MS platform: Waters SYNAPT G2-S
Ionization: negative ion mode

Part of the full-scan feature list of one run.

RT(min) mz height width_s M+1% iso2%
0.63 112.9852 2.9e4 20 - -
0.71 286.0604 7.7e4 17 - -
0.71 308.0988 3.8e3 20 - -
0.71 145.0621 1.0e3 32 - -
0.77 171.0062 1.0e4 12 - -
0.77 376.0434 6.7e3 12 - -
0.77 414.0002 2.1e3 20 - -
0.77 324.0364 1.9e3 12 - -
0.77 398.0246 1.8e3 12 - -
0.77 234.9993 1.6e3 12 - -
0.90 431.1408 2.3e3 20 - -
0.90 146.9828 2.1e3 17 - -
0.90 171.9467 8.1e2 20 - -
0.90 201.9574 7.7e2 17 - -
0.98 151.0262 1.1e5 15 5 -
0.98 128.0352 1.9e4 15 7 -
0.98 201.0382 1.5e4 15 - -
0.98 243.0629 1.3e4 12 - -
0.98 240.0492 8.4e3 15 - -
0.98 611.1472 8.2e3 12 - -
0.98 108.0202 6.5e3 15 - -
0.98 231.9680 5.3e3 15 - -
0.98 289.0549 5.1e3 12 13 -
0.98 339.0944 4.1e3 15 - -
0.98 180.0667 4.1e3 20 - -
0.98 328.0666 3.9e3 17 - -
0.98 200.0565 3.9e3 12 - -
0.98 633.1290 3.4e3 24 - -
0.98 351.0566 2.2e3 25 - -
0.98 405.0739 2.1e3 20 - -
0.98 188.0565 1.8e3 20 - -
0.98 427.0572 1.4e3 20 - -
0.98 263.0088 9.2e2 20 - -
1.04 117.0190 1.1e3 16 - -
1.04 218.9826 1.1e3 23 - -
1.04 157.0116 1.0e3 28 - -
1.04 245.0279 9.9e2 16 - -
1.10 267.0741 3.3e5 15 10 1
1.10 335.0618 2.2e4 15 12 -
1.10 379.0880 1.3e4 15 - -
1.10 387.0249 5.1e3 15 13 -
1.10 282.0849 5.0e3 15 - -
1.10 393.1038 2.9e3 12 - -
1.10 411.9969 2.9e3 12 16 -
1.10 403.0488 2.8e3 23 - -
1.10 410.0172 1.8e3 20 - -
1.10 397.0327 1.7e3 15 - -
1.10 418.0987 1.4e3 15 - -
1.10 461.9798 9.9e2 12 - -
1.10 350.0736 8.3e2 12 - -
1.10 465.0203 7.8e2 12 - -
1.18 429.1275 4.2e3 16 13 -
1.18 420.1509 2.2e3 16 - -
1.18 256.1167 1.9e3 13 - -
1.18 103.0400 1.4e3 20 - -
1.18 497.1149 1.4e3 13 - -
1.18 242.1008 1.1e3 16 - -
1.18 171.0276 9.4e2 20 - -
1.24 130.0873 1.2e4 16 6 -
1.24 198.0751 5.9e3 16 - -
1.24 260.0463 2.3e3 16 - -
1.24 298.0697 1.3e3 16 - -
1.24 266.0620 8.2e2 12 - -
1.24 328.0340 7.2e2 16 - -
1.32 283.0687 7.7e3 16 11 -
1.37 360.1288 1.8e3 20 - -
1.37 237.0918 8.4e2 16 - -
1.45 142.0509 2.6e3 15 - -
1.45 210.0382 7.8e2 20 - -
1.45 397.8604 7.5e2 36 - -
1.78 164.0716 3.4e4 16 9 -
1.78 232.0591 1.6e4 12 10 -
1.78 147.0449 5.6e3 20 - -
1.78 294.0301 3.4e3 12 - -
1.78 232.0284 3.2e3 20 - -
1.78 134.0472 2.0e3 16 - -
1.78 368.0341 1.7e3 16 - -
1.78 436.0228 1.6e3 16 - -
1.78 103.0549 1.0e3 12 - -
1.78 300.0468 9.5e2 12 - -
1.78 135.0313 9.5e2 20 - -
1.78 362.0168 7.7e2 16 - -
1.84 218.1036 3.7e3 16 - -
1.84 144.0661 3.4e3 13 - -
1.84 286.0915 1.2e3 13 - -
1.92 203.0829 6.9e3 12 - -
1.92 225.0646 1.2e3 23 - -
1.98 181.0511 6.5e3 12 - -
1.98 135.0458 9.2e2 20 - -
2.03 500.2793 7.9e2 20 - -
2.17 619.2901 2.0e3 32 53 14
2.17 212.0029 1.1e3 33 - -
2.17 255.0890 9.5e2 25 - -
2.25 158.0822 2.2e3 20 - -
2.25 571.2897 1.3e3 41 36 -
2.25 178.0514 8.9e2 16 - -
2.25 226.0704 8.1e2 32 - -
2.31 213.9637 6.2e3 16 - -
2.39 121.0293 2.4e3 15 - -
2.39 597.3058 7.6e2 49 - -
2.64 207.0124 9.8e3 16 - -
2.64 173.0822 3.7e3 28 - -
2.64 172.0979 3.3e3 21 - -
2.64 130.0870 1.7e3 21 - -
2.64 237.0807 9.2e2 28 - -
2.91 165.9791 2.8e3 12 - -
3.19 384.9360 1.4e3 241 - -
3.24 144.0453 1.6e3 21 - -
3.24 452.9238 9.8e2 244 - -
3.32 337.0391 2.5e3 23 17 -
3.32 242.9439 1.5e3 268 - -
3.38 165.9789 3.6e3 12 - -
3.52 121.0291 1.1e3 15 - -
3.57 187.0974 1.5e4 12 - -
3.57 209.0794 1.1e4 12 - -
3.57 138.0195 7.0e3 16 - -
3.57 125.0969 2.8e3 12 - -
3.65 321.0440 2.1e4 16 13 -
3.71 343.0263 1.2e3 21 - -
3.90 316.9484 2.4e3 264 - -
4.12 520.9118 8.2e2 173 - -
4.18 171.1028 7.3e2 20 - -
4.51 151.9232 1.2e3 209 - -
4.59 145.9306 3.5e3 301 - -
4.59 180.9730 1.4e3 292 - -
4.59 243.8802 9.2e2 233 - -
4.78 248.9606 3.5e3 260 - -
4.78 475.8373 7.9e2 20 - -
4.84 130.9661 2.4e3 286 - -
4.84 171.1027 1.3e3 20 - -
4.84 397.8602 1.0e3 100 - -
4.92 209.0949 1.4e4 16 10 -
4.92 289.8856 1.3e3 237 - -
4.92 277.0831 1.1e3 13 - -
4.92 153.0318 7.6e2 16 - -
4.98 378.9188 1.0e3 129 - -
5.05 174.9560 6.4e3 296 - -
5.05 207.9312 1.1e3 208 - -
5.11 146.9611 1.2e3 253 - -
5.19 112.9854 3.9e3 313 - -
5.19 239.9031 3.1e3 297 19 -
5.25 310.9316 1.0e3 229 - -
5.39 165.9790 6.4e4 16 9 8
5.39 394.8881 7.9e3 16 - -
5.39 396.8860 5.5e3 16 - -
5.39 134.0070 2.7e3 16 - -
5.39 235.9262 2.0e3 220 - -
5.44 365.8883 7.6e2 165 - -
5.44 397.8605 7.1e2 48 - -
5.52 195.9131 1.3e3 302 - -
5.58 101.9407 9.0e2 301 - -
5.85 834.5258 8.3e2 15 - -
5.99 844.4992 7.6e2 28 - -
6.05 768.5486 1.7e3 17 - -
6.05 826.4905 1.5e3 32 58 -
6.05 828.5038 1.3e3 32 39 -
6.05 832.5323 1.3e3 21 42 -
6.05 848.5352 1.2e3 20 45 -
6.05 846.5133 8.4e2 24 65 -
6.13 687.5472 1.7e3 29 58 22
6.13 194.9056 8.1e2 235 - -
6.19 747.5680 4.0e3 29 49 17
6.19 830.5183 3.8e3 28 46 -
6.19 812.5115 1.3e3 29 38 -
6.19 660.3477 1.1e3 12 - -
6.25 514.2861 8.2e5 12 26 7
6.25 582.2736 4.5e4 12 27 -
6.25 769.5631 1.2e3 17 - -
6.25 814.5276 8.5e2 33 - -
6.33 309.1019 9.6e4 20 - -
6.33 296.6171 1.5e4 13 31 -
6.33 824.5462 2.5e3 29 53 -
6.33 800.5469 2.0e3 29 46 -
6.33 815.5558 9.0e2 37 - -
6.39 512.2701 6.5e4 17 28 -
6.39 802.5621 2.1e4 32 41 -
6.39 826.5619 1.0e4 32 51 -
6.39 830.4984 1.0e4 69 45 -
6.39 828.5752 5.8e3 29 42 -
6.39 736.4940 5.3e3 32 45 -
6.39 580.2582 4.9e3 29 - -
6.39 760.4947 2.4e3 37 43 -
6.39 786.5114 1.8e3 29 57 -
6.39 774.5339 1.4e3 57 59 102
6.39 712.4944 1.2e3 37 36 -
6.39 798.5303 8.4e2 37 - -
6.39 782.5366 7.9e2 32 48 -
6.47 762.5098 6.9e4 54 43 -
6.47 764.5234 3.0e4 66 41 -
6.47 738.5094 2.4e4 61 43 -
6.47 714.5097 1.9e4 74 39 -
6.47 740.5240 1.3e4 74 38 -
6.47 804.5766 1.2e4 74 47 16
6.47 788.5260 1.2e4 62 51 -
6.47 752.5263 1.4e3 66 48 -
6.47 748.5277 1.1e3 25 39 -
6.47 776.5552 9.5e2 115 - -
6.47 746.5137 8.4e2 29 - -
6.47 728.5259 8.2e2 99 62 -
6.53 830.5932 9.4e3 103 49 -
